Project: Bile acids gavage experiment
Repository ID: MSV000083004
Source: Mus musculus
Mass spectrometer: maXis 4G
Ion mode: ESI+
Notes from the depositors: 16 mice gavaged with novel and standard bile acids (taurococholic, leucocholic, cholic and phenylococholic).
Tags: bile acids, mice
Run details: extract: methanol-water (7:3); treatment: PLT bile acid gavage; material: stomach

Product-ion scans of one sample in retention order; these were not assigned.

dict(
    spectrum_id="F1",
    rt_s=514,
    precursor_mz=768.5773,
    peak_list=[(131.0952, 5), (146.9808, 10), (154.0461, 4), (184.0749, 100), (185.0748, 13), (191.1235, 4), (203.1799, 4), (223.1013, 4), (325.2173, 4), (339.2927, 5), (343.1910, 5), (370.2949, 4), (413.2485, 4), (625.5164, 4), (626.4877, 4), (627.5362, 7), (758.5914, 4), (768.5721, 8)]
)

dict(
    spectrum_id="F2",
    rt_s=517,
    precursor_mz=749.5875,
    peak_list=[(95.0925, 5), (146.1314, 5), (146.9848, 6), (184.0747, 34), (186.0814, 5), (209.0823, 6), (229.9357, 5), (253.1451, 5), (326.2084, 5), (377.2649, 11), (379.2161, 4), (379.2791, 100), (380.2810, 28), (381.1919, 5), (392.3036, 6), (393.2975, 70), (394.3018, 20), (395.3001, 4)]
)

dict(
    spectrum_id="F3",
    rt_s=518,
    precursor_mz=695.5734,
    peak_list=[(123.0886, 12), (135.0081, 9), (165.0875, 6), (181.0926, 7), (184.0731, 6), (209.0783, 10), (211.0951, 6), (270.9801, 7), (271.1067, 6), (319.1567, 8), (337.2624, 31), (339.1421, 11), (339.2855, 73), (340.2912, 28), (341.2940, 12), (377.2715, 12), (379.2802, 100), (380.2842, 21)]
)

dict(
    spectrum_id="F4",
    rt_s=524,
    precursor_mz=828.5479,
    peak_list=[(135.0045, 4), (138.0962, 4), (146.9846, 52), (164.9998, 4), (184.0746, 53), (471.3055, 4), (473.2806, 4), (623.4946, 12), (625.5179, 5), (645.4855, 64), (646.4805, 33), (647.5058, 21), (648.4877, 5), (769.4718, 46), (770.4799, 27), (771.4913, 16), (772.5006, 9), (828.5471, 100)]
)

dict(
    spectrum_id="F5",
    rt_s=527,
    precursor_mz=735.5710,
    peak_list=[(158.0864, 3), (184.0748, 71), (185.0784, 14), (186.0797, 3), (242.1571, 3), (251.1155, 3), (363.2662, 2), (377.2451, 3), (377.2669, 5), (378.2704, 3), (379.1648, 3), (379.2014, 3), (379.2790, 100), (380.2841, 36), (381.2959, 4), (382.3269, 3), (531.2496, 3), (733.3290, 2)]
)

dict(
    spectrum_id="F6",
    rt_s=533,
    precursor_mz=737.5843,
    peak_list=[(147.1024, 4), (155.1094, 3), (177.1159, 6), (184.0742, 49), (185.0852, 3), (191.1293, 4), (205.1421, 3), (293.1724, 3), (327.2260, 6), (379.2785, 100), (380.2834, 38), (381.2970, 43), (382.2997, 12), (428.1919, 3), (503.3665, 3), (578.5483, 3), (599.5062, 3), (734.4921, 4)]
)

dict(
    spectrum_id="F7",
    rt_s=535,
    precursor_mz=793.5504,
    peak_list=[(137.0638, 10), (161.1189, 10), (184.0728, 100), (195.1166, 7), (251.1891, 7), (252.8892, 7), (337.1557, 7), (345.2392, 7), (379.2712, 7), (390.8451, 7), (398.2738, 7), (407.3081, 19), (437.1848, 8), (438.1886, 7), (605.5286, 15), (790.5762, 11), (791.5418, 8), (791.5797, 10)]
)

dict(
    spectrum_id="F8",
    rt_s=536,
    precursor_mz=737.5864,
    peak_list=[(184.0734, 11), (185.0780, 5), (379.2795, 32), (380.2825, 7), (381.2959, 100), (382.3016, 17), (383.3060, 3), (735.4407, 13)]
)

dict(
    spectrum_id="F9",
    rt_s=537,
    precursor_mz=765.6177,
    peak_list=[(133.0941, 6), (184.0753, 100), (185.0766, 5), (186.0805, 6), (199.0933, 6), (235.1251, 5), (270.9781, 9), (315.1729, 5), (360.3190, 4), (361.2678, 4), (381.2953, 58), (382.3009, 11), (383.2984, 4), (406.3181, 6), (407.3117, 27), (408.3198, 7), (584.8102, 5), (627.5195, 13)]
)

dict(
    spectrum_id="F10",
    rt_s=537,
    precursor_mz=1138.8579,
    peak_list=[(129.0961, 5), (315.1602, 4), (395.2076, 4), (397.1852, 4), (469.2788, 4), (478.8771, 4), (628.4236, 4), (721.4803, 4), (722.4741, 6), (758.5591, 10), (778.5383, 9), (780.4668, 4), (780.5470, 100), (781.5544, 54), (782.5150, 6), (782.5702, 15), (873.5901, 4), (981.1452, 4)]
)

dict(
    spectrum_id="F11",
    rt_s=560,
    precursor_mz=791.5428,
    peak_list=[(82.0867, 5), (109.1026, 6), (146.9844, 12), (151.0999, 5), (164.0077, 14), (184.0756, 100), (185.0780, 13), (205.1430, 4), (291.1319, 6), (332.0346, 5), (511.3053, 4), (605.5547, 11), (606.5471, 7), (645.4698, 4), (649.5264, 6), (651.5554, 5), (652.5500, 5), (722.4945, 5)]
)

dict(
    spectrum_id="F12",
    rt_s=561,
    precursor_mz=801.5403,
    peak_list=[(98.9907, 5), (99.0880, 5), (133.0870, 6), (135.0850, 4), (143.1083, 5), (146.9756, 4), (147.1008, 6), (158.9591, 5), (161.1168, 4), (184.0744, 100), (189.1508, 4), (191.1300, 6), (199.1019, 5), (365.2757, 5), (389.2067, 5), (503.3904, 4), (780.5576, 6), (781.5457, 7)]
)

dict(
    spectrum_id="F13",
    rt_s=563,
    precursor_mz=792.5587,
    peak_list=[(86.1036, 4), (146.9828, 12), (148.1096, 5), (151.1488, 5), (155.1852, 4), (164.0106, 11), (184.0753, 100), (185.0804, 7), (191.1273, 7), (203.1624, 5), (279.1890, 5), (293.1591, 4), (605.5439, 12), (651.5256, 9), (653.5504, 5), (747.5054, 7), (790.4919, 5), (792.5557, 4)]
)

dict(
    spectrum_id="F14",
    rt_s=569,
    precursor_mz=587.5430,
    peak_list=[(123.0411, 3), (135.0055, 10), (137.0593, 2), (176.0668, 2), (195.0999, 3), (197.0784, 3), (237.1093, 2), (267.1242, 2), (270.9728, 2), (275.1433, 2), (277.1371, 2), (299.1384, 3), (315.0036, 3), (362.8294, 2), (365.1558, 2), (449.3205, 3), (585.2848, 2), (587.5444, 100)]
)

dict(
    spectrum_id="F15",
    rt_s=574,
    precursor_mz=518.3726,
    peak_list=[(104.1125, 5), (135.0048, 8), (176.0637, 6), (213.0749, 4), (249.0667, 5), (267.1170, 3), (303.2257, 3), (305.0801, 3), (305.1291, 42), (329.2558, 3), (361.1910, 100), (362.1909, 19), (363.1956, 4), (417.2544, 38), (418.2616, 9), (419.2546, 4), (473.3120, 15)]
)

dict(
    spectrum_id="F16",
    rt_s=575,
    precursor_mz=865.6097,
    peak_list=[(185.1400, 4), (227.1261, 4), (335.2563, 4), (389.1634, 5), (393.1889, 9), (393.2355, 10), (393.2941, 91), (394.2982, 18), (395.1960, 5), (395.9221, 4), (397.2570, 3), (430.8485, 3), (495.3009, 100), (496.2988, 52), (497.2998, 5), (804.5575, 3), (806.5648, 5), (856.6143, 3)]
)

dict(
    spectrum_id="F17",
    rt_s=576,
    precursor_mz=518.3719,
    peak_list=[(135.0052, 11), (176.0685, 4), (184.0801, 4), (195.0990, 3), (197.0812, 4), (233.0683, 3), (283.0188, 3), (305.1279, 35), (306.1391, 4), (361.1924, 100), (362.1899, 15), (417.2570, 28), (418.2297, 4), (418.2616, 4), (461.3615, 3), (473.3310, 5), (474.3221, 9)]
)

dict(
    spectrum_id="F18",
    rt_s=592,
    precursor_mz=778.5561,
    peak_list=[(146.9835, 14), (184.0738, 100), (185.0787, 4), (387.2775, 3), (575.5015, 3), (576.5055, 3), (597.4738, 6), (598.4922, 4), (721.4808, 5), (722.4898, 4)]
)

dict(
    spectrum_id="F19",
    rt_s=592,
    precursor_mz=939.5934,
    peak_list=[(111.1205, 6), (173.1583, 6), (203.1661, 5), (267.1694, 5), (270.9726, 8), (471.2416, 6), (481.2782, 13), (527.2923, 6), (584.3602, 5), (623.2946, 5), (747.4731, 7), (780.5348, 5), (804.5499, 28), (805.5542, 18), (806.5579, 10), (836.2568, 6), (937.5898, 10), (939.5944, 100)]
)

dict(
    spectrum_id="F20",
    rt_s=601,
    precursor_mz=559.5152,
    peak_list=[(159.1189, 5), (228.1496, 5), (289.0610, 5), (308.9012, 5), (319.1661, 5), (330.8895, 6), (332.8833, 6), (359.1309, 8), (559.5138, 100)]
)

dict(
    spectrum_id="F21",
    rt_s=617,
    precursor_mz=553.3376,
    peak_list=[(123.0462, 8), (137.0605, 7), (158.9640, 7), (216.9219, 6), (226.9487, 9), (237.1043, 7), (279.1761, 6), (295.1544, 6), (298.3367, 8), (385.1456, 7), (441.2126, 16), (442.2164, 12), (453.2810, 6), (497.2780, 87), (498.2767, 36), (499.3038, 6), (550.6234, 100), (551.6281, 71)]
)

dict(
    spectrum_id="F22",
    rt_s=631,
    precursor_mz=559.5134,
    peak_list=[(135.0080, 18), (149.0208, 12), (158.9637, 9), (162.0966, 7), (177.0156, 6), (177.0711, 5), (193.0698, 6), (197.0776, 5), (216.9199, 5), (222.1257, 5), (233.1031, 6), (247.0282, 5), (265.1098, 6), (277.1579, 6), (321.1573, 6), (431.2698, 7), (557.4476, 6), (559.5129, 100)]
)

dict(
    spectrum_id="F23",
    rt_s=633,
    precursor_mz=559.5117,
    peak_list=[(90.9811, 8), (117.0952, 5), (135.0044, 16), (149.0888, 5), (150.9783, 8), (175.0377, 5), (207.2168, 5), (216.9289, 6), (218.9197, 5), (226.9502, 10), (237.1208, 4), (243.1186, 5), (259.0588, 5), (262.2473, 6), (311.1486, 7), (559.5146, 100)]
)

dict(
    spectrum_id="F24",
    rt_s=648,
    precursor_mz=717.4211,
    peak_list=[(120.9677, 6), (134.9831, 8), (176.0667, 7), (179.0670, 8), (193.0075, 6), (193.1566, 18), (195.1052, 8), (197.0737, 10), (226.9552, 6), (253.1087, 7), (284.9791, 7), (294.9152, 7), (310.9976, 8), (497.2142, 13), (497.2739, 100), (498.2812, 17), (663.3809, 7), (717.4265, 20)]
)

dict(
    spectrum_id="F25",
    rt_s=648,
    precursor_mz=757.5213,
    peak_list=[(86.0999, 7), (135.0041, 6), (146.9817, 35), (163.0736, 6), (181.0838, 8), (184.0733, 100), (185.0735, 11), (226.9514, 7), (337.2708, 14), (377.2611, 35), (421.2522, 16), (422.2463, 9), (497.2755, 17), (551.4981, 6), (573.4905, 12), (697.6544, 6), (698.4827, 7), (757.5187, 11)]
)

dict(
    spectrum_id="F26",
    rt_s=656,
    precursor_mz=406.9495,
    peak_list=[(135.0050, 100), (163.0714, 4), (165.0578, 5), (177.0847, 5), (179.0683, 9), (179.1032, 5), (188.0824, 5), (194.1035, 5), (203.0288, 7), (210.0804, 6), (237.1113, 16), (241.0257, 4), (276.1346, 6), (294.1348, 5), (331.1969, 4), (339.1468, 5), (348.2711, 5), (349.1561, 6)]
)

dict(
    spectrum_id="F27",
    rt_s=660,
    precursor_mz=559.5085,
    peak_list=[(106.9520, 54), (135.0107, 62), (150.9783, 44), (165.0561, 50), (165.0878, 66), (176.0694, 72), (179.1096, 42), (211.1017, 52), (226.9545, 100), (242.9316, 57), (251.0853, 82), (253.1050, 49), (285.1281, 42), (557.4542, 65)]
)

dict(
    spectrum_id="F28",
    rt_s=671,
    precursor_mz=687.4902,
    peak_list=[(101.0778, 6), (135.0079, 9), (137.0571, 11), (158.9699, 10), (197.0815, 8), (226.9486, 9), (249.1112, 7), (317.2064, 25), (325.1309, 6), (325.1838, 6), (337.2719, 9), (351.2255, 18), (359.2462, 8), (407.2566, 7), (423.2300, 6), (685.4424, 100), (685.5067, 9), (685.5507, 13)]
)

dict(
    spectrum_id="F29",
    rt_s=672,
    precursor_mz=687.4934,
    peak_list=[(135.0091, 12), (178.1077, 8), (179.1108, 11), (181.0858, 9), (195.0987, 9), (223.0988, 8), (226.9566, 9), (251.1365, 8), (270.9775, 9), (295.1457, 16), (317.2085, 19), (318.0957, 8), (337.2775, 15), (617.5301, 8), (685.4360, 100), (685.5241, 9), (685.5612, 8), (687.4993, 54)]
)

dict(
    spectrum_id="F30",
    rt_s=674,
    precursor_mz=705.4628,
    peak_list=[(90.9849, 10), (135.0074, 8), (158.9643, 8), (177.0924, 4), (226.9493, 17), (227.9562, 5), (237.1062, 4), (252.1237, 4), (292.1624, 4), (301.2185, 4), (403.2894, 4), (607.3856, 7), (637.3536, 4), (637.4776, 100), (638.4844, 47), (639.4995, 11), (693.4489, 4), (703.5430, 6)]
)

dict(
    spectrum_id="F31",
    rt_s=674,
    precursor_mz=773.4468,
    peak_list=[(121.0669, 7), (135.0043, 7), (162.0540, 5), (179.1107, 5), (226.9278, 6), (226.9534, 12), (255.1284, 8), (301.2180, 5), (331.2740, 6), (362.9272, 9), (417.3766, 6), (430.9149, 6), (559.5239, 6), (613.5461, 6), (637.2682, 5), (637.4794, 100), (638.4783, 27), (639.4638, 8)]
)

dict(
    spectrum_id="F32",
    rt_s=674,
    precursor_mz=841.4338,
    peak_list=[(158.9671, 69), (159.9692, 6), (205.1295, 7), (226.9538, 100), (227.9515, 8), (254.1052, 6), (270.9806, 5), (298.0325, 8), (334.9337, 7), (351.2314, 6), (353.1628, 6), (362.9409, 7), (381.1863, 6), (430.9089, 12), (498.8983, 7), (569.2666, 6), (637.4584, 7), (772.6714, 6)]
)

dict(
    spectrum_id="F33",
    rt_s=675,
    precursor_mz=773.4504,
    peak_list=[(158.9622, 19), (184.0773, 5), (226.9500, 20), (237.1116, 5), (245.1447, 6), (257.0431, 6), (270.9741, 10), (303.2359, 10), (349.2096, 7), (362.9261, 6), (437.1895, 6), (447.1863, 6), (502.4621, 5), (503.3286, 6), (637.3930, 6), (637.4764, 100), (638.4935, 32), (639.4741, 11)]
)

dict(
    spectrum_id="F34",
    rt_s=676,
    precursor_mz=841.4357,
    peak_list=[(90.9827, 11), (99.0479, 4), (135.0085, 6), (158.9654, 53), (175.0331, 5), (184.0675, 6), (193.0829, 7), (209.1117, 6), (226.9506, 100), (228.9558, 5), (278.1942, 5), (294.9396, 5), (338.1978, 5), (362.9240, 12), (430.9103, 8), (431.2346, 6), (460.2757, 5), (553.5010, 5)]
)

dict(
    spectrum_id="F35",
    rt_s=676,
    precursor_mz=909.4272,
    peak_list=[(103.0161, 4), (137.0638, 4), (158.9659, 14), (159.9602, 4), (181.0871, 4), (193.0814, 3), (226.9507, 100), (228.9669, 3), (270.9592, 3), (283.1589, 3), (294.9347, 7), (347.1411, 3), (362.9243, 5), (391.2347, 3), (430.9092, 6), (637.4671, 11), (638.4813, 7), (907.8257, 3)]
)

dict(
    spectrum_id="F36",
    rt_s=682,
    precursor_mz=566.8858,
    peak_list=[(111.0110, 6), (158.9648, 9), (205.0464, 8), (226.9482, 100), (235.1220, 6), (237.1128, 13), (251.1221, 6), (263.1768, 6), (295.1222, 6), (295.1494, 7), (311.1369, 8), (353.1501, 6), (362.9282, 11), (391.2770, 6), (395.1594, 9), (429.2609, 6), (564.5383, 6), (565.2551, 8)]
)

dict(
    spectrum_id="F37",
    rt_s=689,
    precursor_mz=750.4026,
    peak_list=[(114.0974, 3), (129.0532, 3), (135.0047, 6), (158.9719, 3), (195.1007, 4), (226.9485, 7), (235.1299, 3), (237.1071, 4), (270.9756, 3), (271.9771, 4), (295.1408, 5), (296.1398, 3), (409.2044, 4), (433.9813, 3), (709.3758, 100), (710.3887, 35), (711.3751, 26), (712.3787, 18)]
)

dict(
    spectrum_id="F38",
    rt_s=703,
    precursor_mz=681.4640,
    peak_list=[(135.0059, 12), (150.0002, 4), (197.0776, 4), (231.0676, 4), (253.1457, 7), (269.9938, 4), (275.0224, 4), (293.1292, 5), (317.2119, 7), (337.2691, 6), (347.1767, 5), (348.1118, 5), (447.3802, 5), (613.4200, 8), (613.4789, 100), (614.4851, 23), (615.4815, 7), (679.5915, 6)]
)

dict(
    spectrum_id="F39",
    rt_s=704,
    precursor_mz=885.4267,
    peak_list=[(90.9806, 13), (132.9923, 6), (135.0030, 7), (158.9676, 17), (181.0843, 11), (226.9509, 100), (227.9589, 10), (252.9799, 5), (267.1144, 6), (270.9744, 12), (294.8971, 6), (294.9439, 11), (296.9917, 5), (326.1623, 5), (567.2915, 6), (613.4763, 10), (882.4573, 6), (882.7546, 6)]
)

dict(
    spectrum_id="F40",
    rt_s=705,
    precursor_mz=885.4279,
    peak_list=[(158.9624, 16), (181.0866, 4), (221.1149, 5), (224.1275, 4), (226.9515, 100), (228.9648, 4), (255.1248, 5), (268.9531, 4), (270.9632, 4), (294.9389, 10), (295.1081, 4), (353.1654, 5), (406.9295, 4), (474.9409, 5), (555.2729, 3), (671.5931, 3), (882.7499, 4), (883.7921, 4)]
)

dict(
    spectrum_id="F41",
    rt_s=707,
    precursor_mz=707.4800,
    peak_list=[(90.9821, 6), (111.0115, 2), (181.0818, 3), (218.0494, 2), (303.2257, 7), (319.1574, 2), (359.2443, 5), (431.2395, 2), (495.2548, 3), (551.3219, 3), (552.3207, 4), (607.3828, 5), (608.3735, 2), (639.4903, 100), (640.4075, 3), (640.4891, 39), (641.5010, 11), (663.4446, 3)]
)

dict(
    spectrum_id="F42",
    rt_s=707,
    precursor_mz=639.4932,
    peak_list=[(151.0765, 6), (151.0946, 6), (248.2039, 5), (277.1586, 11), (283.2547, 13), (305.2397, 6), (311.1364, 6), (311.2457, 8), (311.2936, 27), (312.2928, 11), (337.2614, 14), (338.2725, 7), (359.2516, 13), (365.0532, 7), (379.1571, 6), (639.4875, 100)]
)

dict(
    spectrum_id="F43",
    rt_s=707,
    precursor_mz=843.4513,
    peak_list=[(90.9787, 12), (158.9655, 73), (160.9731, 4), (164.0848, 4), (213.1034, 4), (226.9495, 100), (228.9535, 6), (231.0954, 4), (235.1289, 4), (310.2004, 4), (381.1983, 4), (386.1712, 4), (425.2045, 5), (628.5964, 4), (639.4893, 4), (715.0618, 4), (807.5521, 4)]
)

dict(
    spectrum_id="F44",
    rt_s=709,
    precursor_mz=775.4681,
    peak_list=[(124.0508, 3), (137.0621, 2), (160.0338, 3), (211.0923, 4), (213.0057, 2), (295.1532, 3), (303.2325, 5), (310.9761, 3), (337.2671, 8), (359.2733, 4), (417.3586, 3), (422.3280, 3), (519.2822, 3), (639.3358, 3), (639.4903, 100), (640.4492, 7), (640.4945, 43), (641.4954, 14)]
)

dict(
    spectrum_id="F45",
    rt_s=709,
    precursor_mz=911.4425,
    peak_list=[(158.9646, 12), (163.0031, 4), (191.1280, 2), (226.9503, 100), (294.9394, 10), (295.1488, 2), (295.9425, 2), (639.4906, 8), (640.5062, 4), (641.5054, 2)]
)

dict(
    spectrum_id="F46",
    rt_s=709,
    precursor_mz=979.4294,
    peak_list=[(132.0152, 4), (147.0020, 3), (158.9655, 15), (165.0554, 2), (176.0723, 3), (226.9493, 100), (227.1222, 3), (227.9527, 6), (280.1576, 3), (292.9823, 2), (362.9217, 11), (365.1869, 3), (908.7607, 3)]
)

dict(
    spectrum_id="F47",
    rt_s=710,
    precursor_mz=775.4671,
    peak_list=[(81.0757, 2), (156.9865, 2), (158.9641, 5), (161.0225, 2), (162.0407, 2), (181.0864, 2), (195.0657, 2), (197.0837, 3), (199.1055, 3), (298.1382, 2), (303.2250, 6), (337.2621, 4), (639.3529, 4), (639.4865, 100), (640.4931, 40), (641.4903, 14), (642.5017, 2), (772.6149, 2)]
)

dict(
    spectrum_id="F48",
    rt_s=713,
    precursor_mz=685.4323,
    peak_list=[(123.0441, 6), (160.0393, 4), (180.1068, 3), (201.0573, 3), (237.1028, 8), (238.1183, 3), (256.0146, 4), (275.0846, 3), (310.3116, 4), (318.2156, 3), (351.2127, 3), (393.1998, 4), (407.1572, 3), (412.2229, 3), (613.4828, 3), (614.4825, 5), (685.4322, 100)]
)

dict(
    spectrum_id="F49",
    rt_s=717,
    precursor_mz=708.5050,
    peak_list=[(337.2688, 4), (439.1955, 10), (495.2609, 82), (496.2625, 32), (497.2679, 5), (551.3245, 100), (552.3227, 31), (553.3326, 9), (607.3819, 84), (608.3881, 39), (609.3905, 5), (639.4901, 61), (640.4950, 18), (641.4962, 7), (663.4520, 48), (664.4484, 22), (665.4546, 9), (708.5117, 5)]
)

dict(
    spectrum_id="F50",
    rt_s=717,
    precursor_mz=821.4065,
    peak_list=[(135.0037, 12), (146.9876, 11), (226.9603, 6), (237.1086, 5), (270.9855, 6), (333.1166, 5), (377.1606, 5), (531.9850, 5), (552.5051, 5), (559.4755, 5), (685.3657, 10), (685.4302, 100), (686.4255, 27), (687.4340, 12), (756.5526, 6), (757.6122, 5)]
)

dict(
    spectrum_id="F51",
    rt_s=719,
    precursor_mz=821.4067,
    peak_list=[(147.9872, 4), (158.9705, 6), (164.0679, 3), (181.0818, 3), (195.0910, 3), (221.1186, 4), (226.9572, 5), (365.1265, 3), (553.2654, 4), (573.4862, 3), (685.3164, 3), (685.4318, 100), (686.4307, 48), (687.4389, 11), (688.4421, 6), (704.4446, 3), (756.5585, 7), (757.5652, 4)]
)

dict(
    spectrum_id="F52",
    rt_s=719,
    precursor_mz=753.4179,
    peak_list=[(146.9835, 14), (181.0821, 6), (184.0713, 7), (221.1189, 9), (223.0684, 7), (226.9427, 11), (478.2171, 7), (495.2701, 7), (607.3927, 10), (608.3922, 10), (685.4271, 100), (686.3847, 8), (686.4325, 39), (687.4337, 14), (697.4702, 6), (709.3686, 9), (710.3783, 9), (711.3824, 12)]
)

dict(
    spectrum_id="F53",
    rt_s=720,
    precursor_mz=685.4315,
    peak_list=[(685.4301, 100)]
)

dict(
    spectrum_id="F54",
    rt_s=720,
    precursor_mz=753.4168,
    peak_list=[(135.0075, 13), (219.0667, 5), (235.0953, 6), (243.0633, 5), (313.2753, 5), (387.1737, 5), (551.3377, 13), (551.4932, 7), (607.3832, 14), (608.3923, 9), (685.3597, 6), (685.4287, 100), (686.4318, 53), (687.4509, 6), (709.3719, 12), (710.3779, 13), (711.3646, 10), (712.3842, 8)]
)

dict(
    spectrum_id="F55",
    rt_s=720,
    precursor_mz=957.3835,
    peak_list=[(158.9669, 12), (195.0965, 7), (226.9492, 93), (227.9548, 6), (291.1170, 7), (291.1589, 5), (293.1344, 41), (293.1733, 12), (294.1360, 6), (294.9377, 20), (295.1485, 100), (296.1251, 5), (296.1520, 16), (296.1869, 4), (297.1238, 8), (297.1613, 7), (685.4351, 14), (686.4299, 10)]
)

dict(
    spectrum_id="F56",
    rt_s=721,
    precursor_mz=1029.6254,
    peak_list=[(137.0608, 9), (158.9664, 9), (226.9506, 100), (237.1057, 10), (309.1616, 5), (362.9240, 21), (363.1747, 18), (365.1537, 15), (365.1938, 30), (366.1532, 11), (367.1706, 65), (368.1727, 25), (368.4232, 6), (369.1427, 9), (369.1845, 44), (370.1843, 8), (685.4335, 6), (686.4232, 6)]
)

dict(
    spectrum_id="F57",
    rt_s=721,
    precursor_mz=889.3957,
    peak_list=[(158.9660, 30), (223.0908, 3), (226.9207, 3), (226.9505, 100), (227.9555, 6), (229.1095, 3), (229.1412, 3), (230.0480, 3), (230.1343, 3), (270.9853, 3), (355.2151, 3), (368.8831, 3), (551.0184, 3), (685.4319, 14), (687.4077, 3)]
)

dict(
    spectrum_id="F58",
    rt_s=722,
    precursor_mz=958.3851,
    peak_list=[(158.9632, 3), (195.1037, 4), (221.1135, 4), (223.0851, 3), (226.9491, 100), (227.9513, 4), (237.1121, 3), (293.1325, 18), (293.1789, 3), (294.1492, 3), (294.1776, 3), (294.9343, 12), (295.1493, 74), (296.1525, 11), (297.1350, 5), (297.1734, 4), (685.4255, 13), (686.4400, 7)]
)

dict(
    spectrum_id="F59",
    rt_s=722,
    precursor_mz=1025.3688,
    peak_list=[(158.9645, 10), (193.0793, 9), (226.9492, 100), (227.9609, 5), (237.1080, 6), (361.2617, 6), (362.9224, 23), (363.1455, 9), (363.1768, 11), (363.2057, 7), (363.2387, 8), (364.1205, 4), (364.2171, 5), (365.1301, 12), (365.1903, 23), (366.1486, 5), (366.1976, 5), (367.1690, 20)]
)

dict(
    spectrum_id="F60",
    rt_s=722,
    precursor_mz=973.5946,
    peak_list=[(137.0580, 5), (181.0815, 6), (193.0838, 8), (226.9469, 5), (307.1537, 17), (308.1507, 7), (309.1295, 17), (309.1646, 31), (309.2028, 7), (310.1675, 8), (311.1424, 100), (311.1815, 13), (312.0379, 5), (312.1473, 15), (313.1556, 6), (362.9281, 8), (499.2497, 4), (685.4290, 6)]
)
